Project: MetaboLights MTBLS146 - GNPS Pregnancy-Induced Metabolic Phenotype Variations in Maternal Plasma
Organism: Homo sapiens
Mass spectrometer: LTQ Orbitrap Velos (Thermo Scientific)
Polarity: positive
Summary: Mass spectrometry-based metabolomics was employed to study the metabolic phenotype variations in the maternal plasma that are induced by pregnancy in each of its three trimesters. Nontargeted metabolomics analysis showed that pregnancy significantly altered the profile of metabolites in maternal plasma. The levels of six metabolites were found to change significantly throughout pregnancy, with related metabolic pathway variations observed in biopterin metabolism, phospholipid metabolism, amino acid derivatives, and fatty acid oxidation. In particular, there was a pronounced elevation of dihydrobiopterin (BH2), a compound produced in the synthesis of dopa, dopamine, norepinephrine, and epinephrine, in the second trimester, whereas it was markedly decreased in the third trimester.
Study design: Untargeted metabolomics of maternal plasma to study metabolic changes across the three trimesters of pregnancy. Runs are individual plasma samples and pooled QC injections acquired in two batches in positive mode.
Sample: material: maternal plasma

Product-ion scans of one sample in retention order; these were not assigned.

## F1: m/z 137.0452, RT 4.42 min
79.067;2
81.046;8
91.046;13
93.088;10
95.061;10
109.046;25
118.998;100
120.152;11

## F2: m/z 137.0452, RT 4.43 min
91.065;9
93.074;8
109.125;33
110.074;3
118.964;100
120.086;18

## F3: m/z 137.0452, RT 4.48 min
91.080;9
92.093;3
109.107;22
118.997;100
120.042;11

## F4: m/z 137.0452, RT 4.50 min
81.101;9
93.094;7
95.132;11
109.111;23
119.005;100
120.103;13

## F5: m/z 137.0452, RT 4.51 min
81.073;7
91.025;7
92.103;4
107.021;2
109.143;26
119.011;100
120.140;15

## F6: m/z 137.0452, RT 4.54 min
119.002;100
120.164;19

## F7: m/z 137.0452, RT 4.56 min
109.148;25
119.053;100

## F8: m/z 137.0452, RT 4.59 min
81.051;6
91.033;8
93.057;14
95.087;9
109.129;30
118.963;100
120.021;13

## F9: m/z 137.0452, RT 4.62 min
91.081;7
109.132;29
119.001;100
120.061;9

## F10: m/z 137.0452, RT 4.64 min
81.079;7
91.050;7
93.095;7
109.100;28
110.152;2
119.004;100
120.080;12

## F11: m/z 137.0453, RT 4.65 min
91.005;7
93.000;8
95.070;9
118.978;100
120.056;12

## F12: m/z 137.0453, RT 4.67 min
91.126;8
93.064;7
95.091;13
109.045;26
118.979;100
120.124;9

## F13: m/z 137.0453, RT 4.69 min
91.100;7
109.097;33
118.963;100
120.110;7

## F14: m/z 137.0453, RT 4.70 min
81.089;10
93.130;7
95.114;16
119.007;100
120.124;7

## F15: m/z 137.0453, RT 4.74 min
91.088;7
95.095;15
109.091;28
110.138;4
118.971;100
120.151;5

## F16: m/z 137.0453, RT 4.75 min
107.094;3
109.103;32
118.977;100

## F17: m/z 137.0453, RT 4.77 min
81.052;8
91.010;5
109.081;30
118.994;100
120.152;4

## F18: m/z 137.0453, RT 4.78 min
67.051;2
90.983;6
95.087;11
118.936;100

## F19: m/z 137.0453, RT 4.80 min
69.053;3
91.092;8
95.125;12
118.964;100
120.022;4

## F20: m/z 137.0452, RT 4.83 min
81.064;12
91.110;6
109.090;27
110.122;6
118.965;100
120.069;5

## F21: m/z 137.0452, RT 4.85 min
91.071;5
93.084;8
95.131;17
109.140;29
118.979;100
120.007;4

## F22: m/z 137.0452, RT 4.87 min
67.052;2
91.065;5
93.109;14
109.088;31
118.994;100
120.148;5

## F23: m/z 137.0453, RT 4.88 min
91.049;6
93.054;16
94.075;2
95.130;18
109.113;36
110.109;4
118.997;100
120.140;3

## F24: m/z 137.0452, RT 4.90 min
91.127;5
93.111;10
95.129;15
107.143;3
109.086;29
118.964;100

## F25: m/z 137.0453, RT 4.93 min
81.098;8
93.096;9
95.118;13
107.078;3
109.093;29
118.996;100

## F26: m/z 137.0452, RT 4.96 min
81.087;10
90.992;4
93.049;6
109.122;31
110.088;5
118.966;100
120.109;2

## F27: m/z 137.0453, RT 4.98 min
81.117;8
91.069;8
95.133;10
109.076;29
118.991;100

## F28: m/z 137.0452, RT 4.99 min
91.093;7
95.108;15
109.114;30
110.115;2
118.997;100
120.108;2

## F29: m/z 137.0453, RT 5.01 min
91.128;5
93.086;10
95.091;15
109.126;31
110.133;3
118.990;100

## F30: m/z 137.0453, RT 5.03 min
81.110;11
91.018;6
93.100;8
95.109;16
107.127;3
109.128;31
110.110;4
118.992;100

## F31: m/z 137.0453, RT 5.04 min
81.072;10
91.065;7
95.120;19
109.109;32
110.050;3
118.937;100

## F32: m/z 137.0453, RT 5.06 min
81.104;7
91.059;6
93.122;8
95.122;15
109.091;28
118.994;100
119.991;2

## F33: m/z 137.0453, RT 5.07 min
81.075;9
91.056;6
93.091;11
95.133;15
109.088;29
118.968;100

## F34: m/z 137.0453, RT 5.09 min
81.110;5
90.959;4
93.099;8
95.085;10
109.099;23
118.966;100
120.143;3

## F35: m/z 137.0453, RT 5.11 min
81.081;8
91.048;7
93.074;8
95.102;15
107.058;3
109.057;29
110.103;2
118.962;100

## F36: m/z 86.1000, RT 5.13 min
57.117;19
58.107;13
67.130;5
68.083;6
69.074;100

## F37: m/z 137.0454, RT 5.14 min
81.038;11
93.074;9
95.088;14
109.123;27
118.982;100

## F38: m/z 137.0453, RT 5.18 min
91.094;9
93.115;10
94.112;2
95.072;17
109.080;36
110.109;2
118.993;100

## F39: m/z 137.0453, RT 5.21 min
93.075;13
109.146;31
110.093;5
118.999;100
120.119;3

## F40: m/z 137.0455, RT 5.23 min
91.063;6
93.075;9
109.085;33
118.979;100
120.108;2

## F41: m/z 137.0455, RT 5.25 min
81.080;11
91.041;5
93.080;11
95.093;15
107.099;2
109.102;32
118.958;100
120.040;3

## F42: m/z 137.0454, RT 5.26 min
91.079;5
93.062;10
109.109;33
118.989;100
120.139;3

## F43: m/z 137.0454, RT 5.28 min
91.068;6
93.041;9
95.109;15
109.111;31
118.977;100

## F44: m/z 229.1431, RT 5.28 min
101.132;3
111.125;8
129.103;33
142.142;10
147.124;43
183.051;2
193.157;12
211.178;100

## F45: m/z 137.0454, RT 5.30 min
81.073;7
91.010;5
93.081;9
95.069;14
109.109;27
110.143;3
119.002;100

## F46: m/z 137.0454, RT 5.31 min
81.075;9
91.007;7
93.088;9
109.088;26
118.969;100

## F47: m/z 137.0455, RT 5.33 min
81.110;9
91.057;8
95.093;15
109.092;32
118.978;100
120.077;2

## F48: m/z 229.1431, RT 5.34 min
70.099;3
101.130;2
111.104;5
129.100;31
141.139;4
142.132;9
147.069;40
183.105;3
185.116;2
193.135;12
201.088;2
211.155;100

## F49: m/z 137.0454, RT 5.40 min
81.087;8
91.099;8
93.062;10
95.068;17
109.091;34
118.947;100
120.041;2

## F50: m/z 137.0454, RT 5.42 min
91.111;6
93.079;8
95.072;15
109.087;35
110.124;2
118.993;100
120.078;2

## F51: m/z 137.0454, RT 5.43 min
67.090;2
81.037;9
91.079;7
109.074;27
118.941;100

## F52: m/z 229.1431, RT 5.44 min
111.102;7
129.100;35
142.115;9
147.087;40
183.030;2
193.135;11
197.040;3
201.111;2
211.148;100

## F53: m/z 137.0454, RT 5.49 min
81.068;9
91.114;7
93.128;10
109.100;29
118.986;100

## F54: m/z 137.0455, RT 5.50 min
91.048;6
93.117;9
95.066;15
107.138;2
109.105;30
110.025;3
118.961;100
120.159;3

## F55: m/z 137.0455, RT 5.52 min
91.023;7
109.049;29
119.049;100

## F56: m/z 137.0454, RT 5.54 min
91.018;7
93.051;10
95.103;15
107.110;2
109.044;28
118.971;100
119.984;3

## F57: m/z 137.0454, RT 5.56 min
81.060;12
91.008;8
93.075;9
95.107;16
109.087;35
118.969;100
120.092;3

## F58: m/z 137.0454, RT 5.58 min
67.065;3
81.037;8
90.998;10
93.095;13
94.056;2
95.113;18
107.113;2
109.074;33
118.955;100
120.076;2

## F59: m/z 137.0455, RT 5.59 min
81.074;11
90.981;9
95.098;13
107.082;2
109.084;35
110.145;2
118.984;100
120.098;2

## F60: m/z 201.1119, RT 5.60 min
101.119;4
111.099;31
129.086;100
147.090;7
153.092;2
155.013;6
157.008;4
158.060;5
159.153;2
165.105;4
169.032;5
173.080;5
183.067;100
185.045;2
